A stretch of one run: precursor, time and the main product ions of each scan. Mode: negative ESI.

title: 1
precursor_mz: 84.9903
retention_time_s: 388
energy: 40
mz_array: [57.9929]
intensity_array: [100]

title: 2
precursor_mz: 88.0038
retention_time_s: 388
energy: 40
mz_array: [52.4455, 60.9925, 84.8879, 88.0036]
intensity_array: [5, 100, 5, 19]

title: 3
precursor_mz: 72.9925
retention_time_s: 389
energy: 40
mz_array: [66.3879, 72.9925]
intensity_array: [1, 100]

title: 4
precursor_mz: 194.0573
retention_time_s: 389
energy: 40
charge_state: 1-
mz_array: [100.0050, 106.9739, 111.9751, 138.0417]
intensity_array: [98, 100, 91, 91]

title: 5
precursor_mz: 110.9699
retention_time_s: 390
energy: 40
mz_array: [61.9879, 65.9980, 67.0298, 68.0136, 92.0882]
intensity_array: [55, 100, 42, 87, 45]

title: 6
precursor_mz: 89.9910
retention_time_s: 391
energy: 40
mz_array: [60.9924, 61.9958, 89.9912]
intensity_array: [100, 3, 5]

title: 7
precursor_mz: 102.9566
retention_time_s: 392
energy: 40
mz_array: [59.0132]
intensity_array: [100]

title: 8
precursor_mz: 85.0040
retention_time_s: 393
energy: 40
mz_array: [57.9928, 85.0039]
intensity_array: [5, 100]

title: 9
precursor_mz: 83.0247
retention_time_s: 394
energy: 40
mz_array: [68.0009, 83.0247]
intensity_array: [2, 100]

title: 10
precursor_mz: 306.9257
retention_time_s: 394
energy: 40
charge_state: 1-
mz_array: [90.9711, 144.9456, 216.9307]
intensity_array: [30, 100, 18]

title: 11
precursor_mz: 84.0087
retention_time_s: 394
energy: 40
mz_array: [68.0011, 84.0088]
intensity_array: [64, 100]

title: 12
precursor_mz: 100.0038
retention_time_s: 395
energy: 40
mz_array: [72.9925, 100.0037]
intensity_array: [100, 6]

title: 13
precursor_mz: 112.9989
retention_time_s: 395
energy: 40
mz_array: [68.9952]
intensity_array: [100]

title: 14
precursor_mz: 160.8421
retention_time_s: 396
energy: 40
mz_array: [54.0121, 59.0131, 65.9982, 71.0135, 73.0289, 83.0131, 89.0241, 99.0450, 103.9200, 104.9858, 117.0557, 160.8423]
intensity_array: [3, 6, 3, 6, 5, 3, 4, 5, 5, 3, 5, 100]

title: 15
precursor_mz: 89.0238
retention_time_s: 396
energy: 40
mz_array: [60.9924]
intensity_array: [100]

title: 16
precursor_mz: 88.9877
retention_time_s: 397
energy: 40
mz_array: [60.9925, 88.9876]
intensity_array: [100, 63]

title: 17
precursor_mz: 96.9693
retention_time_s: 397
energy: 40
mz_array: [78.9585, 96.9694]
intensity_array: [100, 16]

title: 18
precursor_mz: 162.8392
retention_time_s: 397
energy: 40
mz_array: [66.0583, 118.9929, 162.8390]
intensity_array: [3, 20, 100]

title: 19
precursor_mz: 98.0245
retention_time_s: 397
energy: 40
mz_array: [78.9586, 98.0246]
intensity_array: [100, 15]

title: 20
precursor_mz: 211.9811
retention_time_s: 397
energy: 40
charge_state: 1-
mz_array: [50.0242, 72.9926, 80.0657, 88.9876, 100.0037, 180.9215]
intensity_array: [15, 100, 14, 22, 28, 14]

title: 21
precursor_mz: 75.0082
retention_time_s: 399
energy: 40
mz_array: [51.8018, 61.5092, 72.9925, 75.0083]
intensity_array: [1, 1, 5, 100]

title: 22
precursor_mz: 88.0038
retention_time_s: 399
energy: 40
mz_array: [51.6497, 60.9924, 78.2870, 88.0038]
intensity_array: [4, 100, 4, 16]

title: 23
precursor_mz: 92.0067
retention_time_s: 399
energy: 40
mz_array: [65.0139]
intensity_array: [100]

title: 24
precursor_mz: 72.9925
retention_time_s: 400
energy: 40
mz_array: [50.2780, 61.5123, 65.2355, 68.2138, 69.0539, 72.9926]
intensity_array: [1, 1, 1, 1, 1, 100]

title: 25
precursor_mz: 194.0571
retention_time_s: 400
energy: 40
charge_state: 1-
mz_array: [61.2710, 75.7724, 83.8986, 97.7866, 99.6768, 101.5548, 115.5656, 115.8977]
intensity_array: [96, 97, 89, 93, 86, 92, 96, 100]

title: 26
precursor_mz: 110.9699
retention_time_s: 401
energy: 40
mz_array: [65.9980, 66.0289, 68.0138, 78.9588, 83.0253]
intensity_array: [82, 46, 100, 58, 49]

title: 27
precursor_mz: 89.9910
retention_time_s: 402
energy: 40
mz_array: [60.9924, 61.9958, 89.9911]
intensity_array: [100, 5, 6]

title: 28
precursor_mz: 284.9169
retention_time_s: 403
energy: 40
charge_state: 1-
mz_array: [57.9567, 90.9712, 92.0351, 109.0261, 143.1868, 144.9450, 238.9133]
intensity_array: [59, 56, 57, 52, 55, 100, 65]

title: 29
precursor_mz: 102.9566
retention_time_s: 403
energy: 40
mz_array: [59.0131]
intensity_array: [100]

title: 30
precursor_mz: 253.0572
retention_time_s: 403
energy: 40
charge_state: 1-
mz_array: [57.0148, 72.9925, 108.9377, 184.9772, 201.8023, 232.7665]
intensity_array: [25, 100, 32, 25, 24, 27]

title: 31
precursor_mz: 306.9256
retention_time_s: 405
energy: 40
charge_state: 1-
mz_array: [90.9710, 144.9456, 216.9304]
intensity_array: [35, 100, 16]

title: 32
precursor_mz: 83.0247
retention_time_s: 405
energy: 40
mz_array: [68.0009, 83.0247]
intensity_array: [2, 100]

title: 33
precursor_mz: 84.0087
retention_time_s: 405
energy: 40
mz_array: [57.9928, 68.0010, 84.0087]
intensity_array: [56, 93, 100]

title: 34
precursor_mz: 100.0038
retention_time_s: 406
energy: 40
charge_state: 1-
mz_array: [72.9925, 100.0037]
intensity_array: [100, 7]

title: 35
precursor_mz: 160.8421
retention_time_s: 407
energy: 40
mz_array: [59.0132, 63.9757, 71.0135, 73.0290, 83.0138, 103.9200, 160.8423]
intensity_array: [3, 3, 4, 4, 4, 3, 100]

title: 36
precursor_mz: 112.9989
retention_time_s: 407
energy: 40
mz_array: [68.9952]
intensity_array: [100]

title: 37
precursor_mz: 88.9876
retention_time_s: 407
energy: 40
mz_array: [60.9924, 88.9876]
intensity_array: [100, 61]

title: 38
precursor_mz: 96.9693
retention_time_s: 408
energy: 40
mz_array: [78.9585, 96.9691]
intensity_array: [100, 17]

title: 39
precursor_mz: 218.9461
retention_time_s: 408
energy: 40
mz_array: [79.9569, 80.9649, 124.0169, 139.0401, 203.9739]
intensity_array: [56, 15, 100, 33, 14]

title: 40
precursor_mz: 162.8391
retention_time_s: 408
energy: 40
mz_array: [77.9968, 78.0204, 107.0333, 118.9929, 162.8390]
intensity_array: [3, 3, 3, 17, 100]

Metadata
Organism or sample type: Canis lupus familiaris
MS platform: Thermo Q Exactive Orbitrap
Run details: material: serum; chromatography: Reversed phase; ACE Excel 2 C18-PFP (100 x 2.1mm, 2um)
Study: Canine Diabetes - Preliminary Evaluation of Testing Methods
